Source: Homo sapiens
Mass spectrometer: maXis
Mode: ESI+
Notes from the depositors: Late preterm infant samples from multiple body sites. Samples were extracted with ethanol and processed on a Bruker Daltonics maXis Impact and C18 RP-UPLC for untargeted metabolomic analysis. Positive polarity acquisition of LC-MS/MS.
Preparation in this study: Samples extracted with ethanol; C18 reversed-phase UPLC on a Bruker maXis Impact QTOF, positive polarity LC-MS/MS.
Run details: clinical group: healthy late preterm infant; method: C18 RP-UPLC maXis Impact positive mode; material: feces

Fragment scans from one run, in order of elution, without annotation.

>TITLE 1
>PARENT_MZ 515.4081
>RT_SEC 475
231.149 : 999
350.264 : 838
112.030 : 740
223.053 : 543
350.768 : 482
515.401 : 431
331.222 : 354
387.249 : 282
121.035 : 232
405.261 : 223
240.153 : 199
149.017 : 142
131.005 : 134
313.214 : 133
351.270 : 113
232.153 : 78
105.036 : 77
332.227 : 76
$$$$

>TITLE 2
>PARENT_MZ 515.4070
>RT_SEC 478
350.266 : 999
331.222 : 553
231.148 : 536
350.767 : 492
223.054 : 389
387.249 : 350
112.031 : 256
313.212 : 199
149.015 : 180
405.260 : 150
167.025 : 123
240.153 : 117
313.280 : 107
351.269 : 97
131.003 : 94
332.225 : 82
388.252 : 68
349.236 : 65
$$$$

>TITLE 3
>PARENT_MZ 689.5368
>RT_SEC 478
313.279 : 999
363.272 : 666
354.277 : 598
239.243 : 565
403.223 : 545
350.265 : 541
355.279 : 509
356.202 : 390
405.223 : 353
231.148 : 319
359.252 : 319
353.274 : 312
363.775 : 259
314.286 : 252
356.279 : 221
479.260 : 219
385.211 : 188
461.246 : 162
$$$$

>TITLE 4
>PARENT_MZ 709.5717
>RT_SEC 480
353.274 : 999
379.290 : 804
363.274 : 279
354.276 : 236
380.292 : 169
363.775 : 120
376.281 : 83
231.149 : 79
350.266 : 58
376.783 : 41
244.157 : 38
365.143 : 37
350.768 : 35
364.276 : 25
355.280 : 24
381.297 : 24
$$$$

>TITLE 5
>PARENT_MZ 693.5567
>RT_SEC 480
363.273 : 999
350.266 : 913
231.148 : 551
363.776 : 437
350.766 : 345
337.110 : 174
364.275 : 118
387.251 : 106
365.143 : 89
240.154 : 80
351.270 : 72
307.267 : 71
355.192 : 70
244.155 : 67
112.030 : 63
331.221 : 56
691.467 : 55
365.266 : 36
$$$$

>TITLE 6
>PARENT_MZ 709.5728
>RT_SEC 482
353.274 : 999
379.289 : 692
365.143 : 230
363.273 : 177
354.277 : 176
380.294 : 174
355.193 : 117
231.148 : 82
363.777 : 72
376.280 : 69
355.697 : 56
244.155 : 49
366.148 : 45
184.078 : 41
350.267 : 33
376.783 : 31
223.063 : 25
112.031 : 25
$$$$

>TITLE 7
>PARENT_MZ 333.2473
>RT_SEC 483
149.062 : 999
105.035 : 333
333.248 : 190
150.065 : 64
$$$$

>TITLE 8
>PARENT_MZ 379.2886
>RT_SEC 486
379.289 : 999
339.226 : 207
340.229 : 107
357.238 : 107
131.004 : 68
149.015 : 50
167.025 : 44
358.239 : 43
321.214 : 32
341.236 : 31
112.030 : 29
97.104 : 24
70.066 : 22
$$$$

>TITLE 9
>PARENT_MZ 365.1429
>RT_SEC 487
365.143 : 999
337.214 : 120
243.102 : 57
105.034 : 41
338.223 : 27
339.224 : 27
95.083 : 26
$$$$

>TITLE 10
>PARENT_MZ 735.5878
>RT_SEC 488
379.289 : 999
184.077 : 695
380.293 : 223
376.281 : 128
376.784 : 61
185.080 : 40
381.294 : 28
735.585 : 21
244.157 : 21
$$$$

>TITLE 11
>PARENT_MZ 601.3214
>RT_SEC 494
601.322 : 999
315.102 : 385
527.247 : 178
179.072 : 165
259.040 : 159
545.258 : 151
499.253 : 102
471.183 : 101
316.106 : 58
546.261 : 47
177.032 : 47
528.251 : 40
501.265 : 39
443.188 : 36
472.188 : 28
500.256 : 26
260.041 : 19
427.195 : 17
$$$$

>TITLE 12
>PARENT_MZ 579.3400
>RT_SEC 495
263.000 : 999
180.993 : 467
235.004 : 333
244.989 : 198
319.064 : 128
199.006 : 111
237.057 : 101
264.003 : 86
449.200 : 78
219.008 : 76
152.997 : 71
216.994 : 70
337.073 : 50
162.980 : 49
281.010 : 44
265.005 : 42
293.119 : 41
291.068 : 38
$$$$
